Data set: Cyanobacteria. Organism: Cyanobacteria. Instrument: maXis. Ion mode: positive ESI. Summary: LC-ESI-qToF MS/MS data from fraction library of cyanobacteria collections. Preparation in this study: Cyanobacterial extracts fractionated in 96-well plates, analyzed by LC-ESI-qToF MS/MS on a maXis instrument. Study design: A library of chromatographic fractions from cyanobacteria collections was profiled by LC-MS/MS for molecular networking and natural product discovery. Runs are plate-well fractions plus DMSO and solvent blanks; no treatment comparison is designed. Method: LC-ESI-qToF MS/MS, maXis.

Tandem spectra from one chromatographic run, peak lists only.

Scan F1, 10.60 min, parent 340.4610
above 30% of base peak at m/z 133.0872 219.8750 275.1139 317.9693 326.1675 338.1498 338.3383.

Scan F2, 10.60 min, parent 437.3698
above 30% of base peak at m/z 133.0918 135.0038 165.0110 188.8812 232.9023 252.8771 268.1620 320.8662 327.8370 350.1287 371.1644 372.1818 388.8543 415.2983.

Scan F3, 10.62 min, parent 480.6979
above 30% of base peak at m/z 441.2953.
10-30% at m/z 242.2897 256.2976 442.2942.
below 10% at m/z 226.9529 243.2942 270.3240 313.1309 348.3366 372.1895 397.2487 411.7178 413.2776 441.3614.

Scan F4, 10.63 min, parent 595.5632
above 30% of base peak at m/z 199.0952 320.8568 362.9393 431.9362 441.2862 462.9883 526.8332 532.1332 592.3861 593.2693 593.3990.
10-30% at m/z 282.8839 351.1273 525.3040.

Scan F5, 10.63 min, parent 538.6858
above 30% of base peak at m/z 264.2685 520.5083.
10-30% at m/z 226.9521 252.2655 265.2699 265.9605 268.9723 282.2759 292.2982 336.9261 490.4909 502.4955 521.5153 536.6113.

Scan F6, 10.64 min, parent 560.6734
above 30% of base peak at m/z 144.1684 195.0927 226.9502 252.8744 351.1539 353.9333 426.9437 430.0987 481.2669 516.2950 520.1676 524.3508 530.3363 557.5926.

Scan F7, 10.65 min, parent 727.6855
above 30% of base peak at m/z 226.9547 307.1431 311.2505 320.8626 366.8965 442.3073 474.2824 474.9413 524.8254 592.8203 657.3749 685.4448 686.4315 725.1278.

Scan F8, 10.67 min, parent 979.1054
above 30% of base peak at m/z 226.9539 441.2986 560.5024 561.5020.
10-30% at m/z 332.9330 362.9326 430.9164 442.2988 562.4975 563.5120 855.8271.
below 10% at m/z 295.9593 443.2742 703.8624.

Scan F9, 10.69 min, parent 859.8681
above 30% of base peak at m/z 441.2977.
10-30% at m/z 442.3008.
below 10% at m/z 226.9521 443.3062.

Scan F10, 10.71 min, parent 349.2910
above 30% of base peak at m/z 158.1600 160.1379 224.9433 235.7381 265.9773 289.2376 316.8213 347.1535 347.1978.

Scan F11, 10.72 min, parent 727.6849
above 30% of base peak at m/z 226.9574 249.9183 256.9659 294.9538 320.8619 340.3143 424.2632 446.8800 462.2485 658.5261 685.4260 686.4367 695.8643 725.1161.

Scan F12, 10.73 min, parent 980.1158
above 30% of base peak at m/z 441.2972 560.5020 561.5192.
10-30% at m/z 158.9680 226.9520 262.0010 430.9109 442.2967 473.8317 474.9454 496.2129 527.3163 561.6167 949.3823.

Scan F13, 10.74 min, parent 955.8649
above 30% of base peak at m/z 77.8832 187.0155 226.9526 281.9041 310.2713 354.8990 392.9298 441.3043 447.9188 508.5906 547.4475 702.8931 838.3491 893.7789.

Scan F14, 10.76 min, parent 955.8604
above 30% of base peak at m/z 158.9649 294.9431 306.8916 311.9278 321.8769 345.0098 369.7215 416.0001 441.3061 542.9088 634.8917 770.9025 910.2982 953.6982.

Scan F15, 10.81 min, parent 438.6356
above 30% of base peak at m/z 135.0069 237.1185 249.9127 251.0463 315.1386 315.1656 329.2376 340.8183 356.2855 362.8990 371.1713 373.1551 379.8107 393.3773.

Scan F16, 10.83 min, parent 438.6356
above 30% of base peak at m/z 171.0077 184.8973 218.9182 231.0850 231.1606 242.2876 262.3304 273.0663 301.6938 302.1812 304.9842 315.1596 393.3735 395.9507.

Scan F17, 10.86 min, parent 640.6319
above 30% of base peak at m/z 197.9715 226.9489 283.2674 284.2632 288.9302 298.2816 344.2683 369.0993 371.1740 375.2176 401.9549 425.1372 469.9511 507.8670.

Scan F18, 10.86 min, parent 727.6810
above 30% of base peak at m/z 184.8886 197.2247 209.0344 226.9552 228.0278 243.9376 253.8735 308.1346 310.1286 311.2581 384.1578 442.3052 685.4379 725.4806.

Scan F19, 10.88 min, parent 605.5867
above 30% of base peak at m/z 158.9743 180.0722 207.0682 225.0788 226.9540 249.0227 381.1459 401.9306 469.9303 493.2748 495.2783 541.8326 602.3575 603.3847.

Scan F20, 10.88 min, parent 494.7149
above 30% of base peak at m/z 226.9510 362.9225 455.3131.
10-30% at m/z 120.9918 154.0631 175.1535 242.2830 283.2559 294.9404 442.2654 455.4040 491.3116 492.5569 493.2102.

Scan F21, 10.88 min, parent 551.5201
above 30% of base peak at m/z 144.0752 155.0674 214.9934 243.1332 258.2881 325.1878 393.1930 417.2394 417.7314 441.3244 442.2905 481.2486 509.3381 540.8532.

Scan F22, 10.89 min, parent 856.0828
above 30% of base peak at m/z 438.5001 441.2975 442.3001.
10-30% at m/z 226.9511 362.9342 430.9176 439.5025.
below 10% at m/z 243.9438 265.9676 311.9213 442.4411 443.2976 612.4294 719.8508.

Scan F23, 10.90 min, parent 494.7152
above 30% of base peak at m/z 226.9525 362.9341 455.3153.
10-30% at m/z 218.8618 232.1777 290.1760 327.2220 358.1685 430.9011 437.2588 437.8873 452.4886 492.3070 492.5440.

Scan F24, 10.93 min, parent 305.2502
above 30% of base peak at m/z 108.0776 192.2264 216.8904 303.0957 303.1501.

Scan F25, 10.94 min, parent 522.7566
above 30% of base peak at m/z 136.1110 141.0155 184.8944 253.8651 298.3493 433.8028 441.2930 455.3110 456.3168 519.4542 520.4395 520.5068 520.5774 521.2061.

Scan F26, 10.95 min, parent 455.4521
above 30% of base peak at m/z 179.1014 218.9290 223.2453 256.1497 298.9134 315.1561 322.9594 338.3750 382.2988 413.2674 419.7510 452.3108 453.2278 453.8059.

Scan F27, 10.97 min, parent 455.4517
above 30% of base peak at m/z 140.1502 193.0282 226.9508 265.9619 289.0963 332.9014 337.1879 400.4610 408.9506 411.3360 413.2859 452.2982 453.2961 453.4938.

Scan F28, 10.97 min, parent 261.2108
above 30% of base peak at m/z 105.9928 127.0453 130.0932 198.1369 215.0260 218.1592 228.9364 236.1239 255.3108 259.0888 259.1113 259.1561 259.2853.

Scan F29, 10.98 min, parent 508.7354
above 30% of base peak at m/z 226.9514 371.1610 441.2994 506.5385.
10-30% at m/z 171.0597 243.1338 252.8782 256.2623 256.3069 270.3081 304.9684 378.1994 475.2764 506.2961.

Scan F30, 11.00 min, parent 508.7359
above 30% of base peak at m/z 226.9442 441.2977.
10-30% at m/z 252.8763 254.2975 265.9747 270.3210 372.9590 425.2812 437.2012 439.2421 443.2939 489.7995 504.2554 506.5859.

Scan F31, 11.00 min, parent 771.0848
above 30% of base peak at m/z 226.9531 430.9118 566.8926 634.8718.
10-30% at m/z 294.9391 336.9430 343.8996 362.9239 420.8817 431.9285 455.3167 498.9021 702.8673 769.5288.

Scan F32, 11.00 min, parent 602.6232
above 30% of base peak at m/z 173.0769 207.0632 225.0787 226.9534 430.9119 469.9361 491.3357 493.2766 545.3823 578.0751 599.3314 600.4205 600.9359.
10-30% at m/z 117.0803.

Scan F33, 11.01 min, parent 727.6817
above 30% of base peak at m/z 226.9501 260.8853 265.9617 294.9272 311.2792 320.8760 524.9808 592.8213 660.8120 685.4279 685.5803 686.4413 688.4486 724.4544.

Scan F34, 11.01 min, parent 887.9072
above 30% of base peak at m/z 226.9530 455.3143 456.3175.
10-30% at m/z 315.1558 430.9037 432.9059 457.2698 557.3025 815.4922.
below 10% at m/z 311.9360 434.3560 661.8968 686.7373 686.9198.

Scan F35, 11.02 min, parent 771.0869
above 30% of base peak at m/z 158.9637 226.9517 430.9115 498.9041 566.8911.
10-30% at m/z 294.9593 362.9248 438.3079 441.2872 455.3025 634.8762 767.4883 767.5246 769.5798.

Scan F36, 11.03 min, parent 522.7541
above 30% of base peak at m/z 131.1595 229.1107 252.8711 261.1293 374.8784 441.3020 446.8174 455.3119 456.3144 488.3204 519.3677 519.8254 520.5942.
10-30% at m/z 320.8738.

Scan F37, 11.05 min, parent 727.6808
above 30% of base peak at m/z 200.9584 226.9502 252.8784 288.9300 294.9370 295.2104 351.1764 455.3235 660.7546 664.4422 685.4316 686.4393 715.9099 725.4299.

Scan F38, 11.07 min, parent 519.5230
above 30% of base peak at m/z 455.3111 517.3723.
10-30% at m/z 122.0982 129.9842 243.9358 381.0989 407.2334 407.3022 408.2384 456.3522 471.1815 485.2907 503.3006 516.5035.

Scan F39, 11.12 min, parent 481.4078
above 30% of base peak at m/z 441.2979.
10-30% at m/z 226.9574 242.9142 312.0740 343.1925 434.3988 442.3037 478.8107 479.2244 479.4435.
below 10% at m/z 378.8507 429.0122 443.3028 479.3202.

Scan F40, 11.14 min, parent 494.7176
above 30% of base peak at m/z 226.9525 455.3177.
10-30% at m/z 362.9268 456.3154 457.3205.
below 10% at m/z 158.9669 181.0579 256.3070 271.3248 313.2591 335.2545 427.2164 464.5373 491.8427.

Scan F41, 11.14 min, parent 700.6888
above 30% of base peak at m/z 158.9669 226.9548 430.9136 528.3373 640.4557.
10-30% at m/z 227.9598 228.1403 274.1399 294.9377 417.1979 563.8344 566.8946 642.4714 697.4328.

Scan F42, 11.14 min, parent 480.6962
above 30% of base peak at m/z 441.3051.
10-30% at m/z 150.0303 226.9508 228.2868 231.1032 242.2970 253.1252 277.9243 299.2658 307.1895 393.1961 394.1910 442.2945 478.7401.

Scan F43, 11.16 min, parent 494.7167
above 30% of base peak at m/z 226.9525 455.3161 456.3195.
10-30% at m/z 158.9647 185.9025 224.0141 242.2818 270.3177 294.9419 362.9306 414.4494 492.3041 492.5380.
below 10% at m/z 356.9091.

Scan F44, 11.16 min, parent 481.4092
above 30% of base peak at m/z 441.2972.
10-30% at m/z 210.1150 226.9480 296.2137 296.9093 346.7581 371.1633 381.2044 405.2415 442.3024 479.4172.
below 10% at m/z 348.9735 426.1972 439.2510.

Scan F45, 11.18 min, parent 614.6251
above 30% of base peak at m/z 226.9535 334.1226 390.1901 429.2258 481.2573 501.4319 502.3087 503.3228 531.9890 538.8026 611.9146.
10-30% at m/z 111.1194 184.8947 357.1987.

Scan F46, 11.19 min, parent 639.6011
above 30% of base peak at m/z 158.9639 226.9563 255.2392 276.1360 277.1388 283.2660 396.2123 520.5880 531.9431 569.3068 570.3141 606.9048 636.4772 637.4327.

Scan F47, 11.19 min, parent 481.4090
above 30% of base peak at m/z 441.3004 442.2949.
10-30% at m/z 107.9665 185.8917 226.9565 243.9362 271.2415 280.0952 298.1311 313.0986 326.1225 355.2347 443.3109 456.5103.

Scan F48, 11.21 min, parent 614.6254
above 30% of base peak at m/z 226.9467 390.1856 502.3170 503.3118 503.3429.
10-30% at m/z 150.0496 191.1034 311.9395 320.8621 391.2027 507.3205 530.8231 569.2494 570.7505.

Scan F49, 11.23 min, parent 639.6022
above 30% of base peak at m/z 109.0811 158.9631 226.9566 245.1131 261.1287 283.2596 284.2589 336.9362 362.9274 540.2788 569.3126 603.4510 637.4985 637.5306.

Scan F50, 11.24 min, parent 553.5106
above 30% of base peak at m/z 497.2782 498.2765 551.3525.
10-30% at m/z 441.2252 499.2829 550.6277 551.6219.
below 10% at m/z 265.9673 442.2119 515.4373 518.3487 536.5208 551.2297 551.8194.

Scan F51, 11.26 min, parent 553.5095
above 30% of base peak at m/z 497.2774 498.2813 551.3566.
10-30% at m/z 441.2209 499.2871 550.6174 551.6246 551.8212.
below 10% at m/z 186.0946 362.9438 398.6902 442.2223 464.5146 505.4437.

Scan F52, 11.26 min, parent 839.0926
above 30% of base peak at m/z 226.9501 362.9254 430.9114.
10-30% at m/z 158.9640 371.1584 498.9048 566.8871 567.8793 634.8658 702.8563 771.5488.
below 10% at m/z 200.9612 360.9074 771.4871.

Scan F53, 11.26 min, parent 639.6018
above 30% of base peak at m/z 108.0841 134.9995 200.1075 226.9491 283.2612 284.2691 363.9300 485.2999 522.6030 549.3171 569.3102 575.3411 601.4352 637.4047.

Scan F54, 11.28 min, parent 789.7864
above 30% of base peak at m/z 122.0969 208.1137 226.9506 233.0842 235.0973 279.0903 430.9150 584.8824 677.4324 729.5356 730.5236 787.5247 787.5466 787.5966.

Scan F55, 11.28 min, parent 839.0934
above 30% of base peak at m/z 226.9506 566.8932.
10-30% at m/z 158.9648 227.0223 271.3095 294.9407 362.9280 498.9120 568.9354 634.8748 702.8480 703.8521 770.8324 837.5754.

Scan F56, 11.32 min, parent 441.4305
above 30% of base peak at m/z 438.5028 439.5063.
10-30% at m/z 438.2413 439.2834.
below 10% at m/z 158.9723 237.0023 238.9175 265.2065 271.3265 273.2439 300.1820 315.1538 337.1501 373.9090.

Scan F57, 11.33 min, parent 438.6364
above 30% of base peak at m/z 149.0254 232.9793 285.0377 301.1576 329.0718 357.3564 371.1642 372.1757 390.2819 402.2549 408.7094 412.5073 419.2875 436.2120.

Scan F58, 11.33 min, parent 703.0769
above 30% of base peak at m/z 226.9516 430.9146.
10-30% at m/z 158.9639 227.9480 285.0545 294.9343 353.3582 362.9268 432.9091 574.4730 699.6429 701.4854 701.5225.
below 10% at m/z 182.8980.

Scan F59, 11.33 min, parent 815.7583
above 30% of base peak at m/z 111.0375 155.9612 226.9537 243.9350 265.9608 279.0897 362.9360 412.2002 421.9072 430.9152 515.8931 681.3000 800.7280 812.6094.

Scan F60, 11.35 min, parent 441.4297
above 30% of base peak at m/z 438.2446 438.5053 439.5082.
10-30% at m/z 139.0880 186.2232 226.9497 227.1045 301.1800 308.8280 315.1595 371.1814 406.2204 439.2626 439.3449.
